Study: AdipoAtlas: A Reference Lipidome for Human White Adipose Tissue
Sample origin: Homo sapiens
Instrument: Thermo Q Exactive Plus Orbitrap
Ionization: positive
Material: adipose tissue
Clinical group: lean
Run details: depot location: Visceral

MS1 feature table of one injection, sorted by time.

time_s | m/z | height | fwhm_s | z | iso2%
405 | 351.097 | 2.2e5 | 7 | - | -
406 | 706.573 | 7.5e5 | 6 | 1 | -
406 | 487.299 | 4.3e5 | 6 | - | -
406 | 324.700 | 3.8e5 | 5 | 2 | -
406 | 772.549 | 2.9e5 | 8 | 1 | -
406 | 452.780 | 2.2e5 | 4 | - | -
406 | 354.716 | 4.6e5 | 5 | 2 | -
406 | 487.791 | 2.9e5 | 10 | 2 | -
407 | 496.304 | 1.9e6 | 42 | 2 | -
407 | 692.559 | 1.6e6 | 5 | 1 | -
407 | 678.507 | 1.6e6 | 5 | 1 | 10
407 | 776.580 | 4.2e5 | 6 | 1 | -
407 | 158.978 | 2.9e5 | 50 | - | -
407 | 714.541 | 2.6e5 | 6 | 1 | -
407 | 774.565 | 4.7e5 | 9 | - | -
407 | 700.489 | 2.8e5 | 5 | 1 | -
408 | 159.970 | 2.2e6 | 30 | 1 | -
409 | 175.985 | 1.6e6 | 91 | - | -
409 | 362.958 | 3.4e5 | 26 | - | -
409 | 247.004 | 3.3e5 | 34 | - | -
409 | 799.522 | 3.2e5 | 13 | - | -
410 | 158.154 | 7.7e5 | 223 | - | -
410 | 344.985 | 5.8e5 | 31 | 1 | -
410 | 519.321 | 5.8e5 | 40 | 1 | -
410 | 282.950 | 3.5e5 | 33 | - | -
411 | 186.996 | 2.2e6 | 22 | - | -
411 | 268.999 | 1.3e6 | 21 | - | -
411 | 198.951 | 3.9e5 | 49 | - | -
411 | 568.377 | 3.7e5 | 25 | - | -
412 | 176.023 | 7.6e5 | 49 | - | -
412 | 177.981 | 6.2e5 | 65 | - | -
412 | 262.982 | 1.5e6 | 39 | - | -
413 | 520.796 | 4.8e5 | 26 | 2 | -
414 | 785.506 | 8.4e5 | 16 | 2 | -
414 | 568.711 | 3.2e5 | 21 | 3 | -
414 | 239.978 | 2.6e5 | 49 | - | -
414 | 180.979 | 2.6e6 | 28 | 1 | -
414 | 222.005 | 1.1e6 | 40 | - | -
414 | 199.999 | 1.1e6 | 73 | - | -
414 | 211.013 | 1.1e6 | 61 | - | -
